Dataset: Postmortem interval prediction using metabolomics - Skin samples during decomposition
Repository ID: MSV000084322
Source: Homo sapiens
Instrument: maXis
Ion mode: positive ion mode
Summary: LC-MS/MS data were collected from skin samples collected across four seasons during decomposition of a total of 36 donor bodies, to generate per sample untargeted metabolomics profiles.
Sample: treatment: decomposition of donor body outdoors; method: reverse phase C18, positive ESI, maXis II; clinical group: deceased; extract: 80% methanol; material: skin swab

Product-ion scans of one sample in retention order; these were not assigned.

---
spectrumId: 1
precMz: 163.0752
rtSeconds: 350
mz: [105.0333,106.0402,107.0707,105.0094,105.8828]
i: [100,54,35,25,18]

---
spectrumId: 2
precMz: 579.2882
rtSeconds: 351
mz: [337.1055,338.1037,267.1517,335.2153,577.3073,577.3459,365.1355]
i: [100,17,8,8,6,5,4]

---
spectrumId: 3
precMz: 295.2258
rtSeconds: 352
mz: [277.2119,279.2277,293.2127,277.1835,261.2127,189.1103,278.2124,123.0813,278.2458,93.0669,153.0947,109.0964,111.0854,157.0986]
i: [100,87,61,48,44,41,29,28,25,24,23,23,20,19]

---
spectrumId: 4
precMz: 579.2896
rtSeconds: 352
mz: [337.1022,338.0959,335.2253,577.3286,337.2315,233.0671,267.1588,367.1488,353.1958,295.2185,577.3987,338.2336,265.1473,317.1742]
i: [100,17,15,14,12,8,8,7,7,7,6,6,5,5]

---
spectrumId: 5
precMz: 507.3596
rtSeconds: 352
mz: [265.1776,505.2996,266.1780,319.2270,505.2570,317.1861,233.0729,249.1093,365.2195,203.1864,211.1296,261.1174,366.1152,145.0598]
i: [100,35,22,13,13,12,10,10,8,8,8,8,8,7]

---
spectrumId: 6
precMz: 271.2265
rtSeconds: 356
mz: [111.1123,97.1000,161.0840,235.1725,255.1938,235.2050,81.0684,212.1639,209.1000,251.1902,252.1939,217.1971,228.9702,137.0980]
i: [100,58,56,54,50,49,48,47,44,43,43,42,40,39]

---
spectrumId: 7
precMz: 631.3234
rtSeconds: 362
mz: [337.1045,317.2078,335.2191,338.1072,321.2412,318.2101,336.2187]
i: [100,29,20,19,7,6,5]

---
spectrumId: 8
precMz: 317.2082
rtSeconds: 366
mz: [317.2073,149.0600,150.0630,105.0350,295.9540,275.1386]
i: [100,14,4,1,1,1]

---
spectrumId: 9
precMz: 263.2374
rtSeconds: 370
mz: [263.2411,245.2296,252.1640,95.0880,245.2031,109.1013,149.1377,199.1707,84.9819,99.0461,261.0933,147.1196,221.1449,91.0182]
i: [100,19,11,10,9,9,7,6,6,6,6,6,6,5]

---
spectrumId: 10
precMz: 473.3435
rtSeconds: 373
mz: [473.3430,236.1486,261.1141,471.3242,133.0856,121.0685,471.1874,453.2225,291.1411,131.0676,141.0918,173.0845,456.3820,112.1243]
i: [100,12,7,5,3,3,2,2,2,2,2,2,2,2]

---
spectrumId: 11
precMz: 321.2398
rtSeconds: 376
mz: [321.2381,319.2245,319.1726,275.1474,319.1388,151.0966,163.1398,139.0757,253.1467,245.2341,89.0576,302.2191,138.0540,265.2538]
i: [100,59,8,8,7,6,5,4,4,4,4,4,4,4]

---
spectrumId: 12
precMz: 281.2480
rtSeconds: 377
mz: [263.2287,245.2231,264.2378,281.2442,279.2318,97.1015,121.0990,182.1494,263.1674,185.1477,221.2314,129.1017,167.1440,175.1494]
i: [100,79,69,57,45,41,33,29,28,26,26,25,23,22]
